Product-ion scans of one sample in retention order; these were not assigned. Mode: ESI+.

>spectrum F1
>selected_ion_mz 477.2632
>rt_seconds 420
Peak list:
83.052=7
113.139=6
124.999=6
184.081=6
217.038=8
233.133=7
251.050=12
307.117=28
307.298=6
363.173=12
420.268=8
458.181=8
475.320=6
477.264=100

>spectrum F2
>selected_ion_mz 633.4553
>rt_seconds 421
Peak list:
104.109=4
105.112=6
124.008=4
144.825=4
162.058=4
165.093=4
284.254=4
299.258=4
317.072=4
320.237=5
343.213=4
348.273=4
438.934=4
633.456=100

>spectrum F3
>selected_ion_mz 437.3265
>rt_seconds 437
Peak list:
84.057=3
156.046=3
200.886=3
266.277=4
293.192=4
295.807=4
299.269=3
330.994=4
335.125=4
349.276=15
350.279=3
423.337=3
435.365=7
437.327=100

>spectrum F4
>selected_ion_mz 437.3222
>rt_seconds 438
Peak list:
82.079=8
155.013=5
163.112=5
180.100=6
188.999=5
347.180=7
349.274=20
350.217=7
350.277=5
377.240=6
380.437=5
397.003=6
420.312=10
437.328=100

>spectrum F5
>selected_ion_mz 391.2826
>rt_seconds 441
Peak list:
196.986=7
245.234=7
262.051=6
267.050=13
304.237=7
314.215=7
330.080=7
333.180=7
333.210=9
333.302=7
363.222=8
373.325=10
385.766=17
391.286=100

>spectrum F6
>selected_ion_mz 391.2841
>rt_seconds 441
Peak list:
208.079=8
225.184=8
229.157=7
284.126=7
301.993=6
326.205=7
345.219=24
350.970=9
351.224=7
363.233=17
371.214=7
382.658=7
389.247=7
391.283=100

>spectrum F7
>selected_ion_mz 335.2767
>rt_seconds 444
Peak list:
85.065=13
93.055=10
149.017=19
176.127=11
184.891=10
186.132=23
195.138=12
197.124=14
205.146=49
224.162=10
225.154=11
300.859=10
313.206=13
335.278=100

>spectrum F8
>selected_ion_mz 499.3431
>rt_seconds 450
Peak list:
88.042=9
155.014=12
173.025=10
285.065=7
335.219=8
349.276=31
355.363=7
479.486=7
496.345=9
496.412=21
496.469=7
497.288=11
497.368=18
499.341=100

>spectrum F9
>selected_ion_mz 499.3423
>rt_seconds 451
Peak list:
140.075=10
193.013=9
216.033=10
309.675=8
313.293=10
349.276=11
361.800=8
369.100=10
380.198=8
397.842=12
496.341=12
496.414=21
497.410=9
499.347=100

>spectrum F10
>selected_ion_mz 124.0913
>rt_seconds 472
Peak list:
99.948=3
124.088=100

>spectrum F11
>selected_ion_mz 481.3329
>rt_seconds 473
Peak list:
104.107=11
155.013=8
166.094=6
175.133=6
313.272=10
339.229=100
340.235=24
421.212=8
434.812=8
437.334=6
465.145=8
479.316=7
479.418=9
481.329=30

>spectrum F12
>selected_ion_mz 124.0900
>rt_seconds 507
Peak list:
101.048=3
109.064=1
116.970=1
124.088=100

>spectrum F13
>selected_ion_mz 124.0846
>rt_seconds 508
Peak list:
83.057=2
124.088=100

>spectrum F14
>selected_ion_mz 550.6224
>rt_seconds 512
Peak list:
107.080=5
123.115=4
184.072=5
284.298=4
287.950=4
291.113=5
296.258=9
298.355=5
342.128=4
354.822=4
413.141=4
465.536=4
548.431=4
550.627=100

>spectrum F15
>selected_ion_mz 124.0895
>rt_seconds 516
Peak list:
83.061=5
124.088=100

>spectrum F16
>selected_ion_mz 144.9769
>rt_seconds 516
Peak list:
103.955=6
121.967=100
122.971=5
123.963=9
131.961=11

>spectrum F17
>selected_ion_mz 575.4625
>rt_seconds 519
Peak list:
186.888=10
203.032=7
254.156=7
293.210=17
339.256=9
339.682=9
406.322=8
505.740=8
530.206=8
572.071=9
573.408=15
573.456=21
573.494=16
575.460=100

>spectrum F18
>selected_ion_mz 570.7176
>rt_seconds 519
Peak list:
117.088=11
162.904=11
227.956=13
282.278=14
287.217=13
300.293=19
336.927=10
344.777=13
403.253=14
550.551=11
567.419=14
568.501=11
568.566=32
570.720=100

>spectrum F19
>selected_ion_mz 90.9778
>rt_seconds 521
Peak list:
88.004=100

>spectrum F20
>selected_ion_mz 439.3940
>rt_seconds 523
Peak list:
95.084=26
107.085=20
109.101=25
119.086=24
149.130=29
161.132=17
163.149=15
191.183=15
205.200=22
219.213=21
257.227=15
313.288=15
421.376=24
439.389=100

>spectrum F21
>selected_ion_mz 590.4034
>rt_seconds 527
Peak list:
90.976=6
152.035=6
184.892=9
185.799=5
226.952=8
358.908=5
363.869=6
410.768=5
544.651=9
587.339=5
587.554=100
588.487=5
588.556=42
590.396=45

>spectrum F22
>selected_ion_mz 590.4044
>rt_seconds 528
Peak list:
167.115=5
184.892=14
218.922=5
310.305=8
320.872=6
352.802=10
456.838=8
560.579=6
587.409=7
587.475=10
587.552=100
588.392=10
588.555=40
590.403=62

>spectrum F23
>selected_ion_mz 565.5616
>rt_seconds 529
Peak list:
158.965=21
193.140=8
226.953=11
269.035=10
281.295=15
282.281=100
299.303=14
309.332=24
310.309=70
311.317=22
312.314=17
562.320=9
563.369=10
565.567=65

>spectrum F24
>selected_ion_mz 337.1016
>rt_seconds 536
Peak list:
107.970=4
183.224=8
184.855=5
200.878=7
206.122=7
220.915=6
223.134=5
286.018=7
304.823=7
327.910=5
335.193=5
337.105=100

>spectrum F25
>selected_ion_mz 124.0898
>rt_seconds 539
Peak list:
83.062=3
84.056=1
116.967=1
124.088=100

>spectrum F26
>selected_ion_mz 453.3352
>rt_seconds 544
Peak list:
135.117=7
187.038=68
188.041=8
191.882=7
216.925=17
226.905=7
284.824=9
285.735=7
286.129=7
322.257=8
346.801=8
408.404=8
437.424=7
453.331=100

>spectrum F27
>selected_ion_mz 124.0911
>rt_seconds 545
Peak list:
83.063=3
84.063=1
116.965=1
124.088=100

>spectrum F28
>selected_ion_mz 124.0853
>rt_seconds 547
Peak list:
83.061=1
84.044=1
121.966=1
124.088=100

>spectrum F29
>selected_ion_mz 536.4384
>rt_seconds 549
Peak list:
95.077=10
132.093=10
133.103=11
157.103=17
177.167=16
184.887=19
195.122=9
226.953=11
264.269=9
284.816=14
444.375=47
445.384=9
534.452=10
536.441=100

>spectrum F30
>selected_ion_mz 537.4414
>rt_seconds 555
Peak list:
119.087=22
121.105=14
133.101=15
175.149=10
183.115=15
243.213=10
255.213=11
262.254=43
282.278=10
444.377=100
445.377=30
518.492=30
519.493=13
537.446=42

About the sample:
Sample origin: Homo sapiens
Acquired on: impact
Preparation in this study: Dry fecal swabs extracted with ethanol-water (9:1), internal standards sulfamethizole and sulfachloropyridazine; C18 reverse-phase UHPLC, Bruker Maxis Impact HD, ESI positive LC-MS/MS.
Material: feces
Extract: ethanol-water (9:1)
Clinical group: healthy
Time: day 2
Method: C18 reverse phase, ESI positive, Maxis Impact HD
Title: Malawi Legume Study
MassIVE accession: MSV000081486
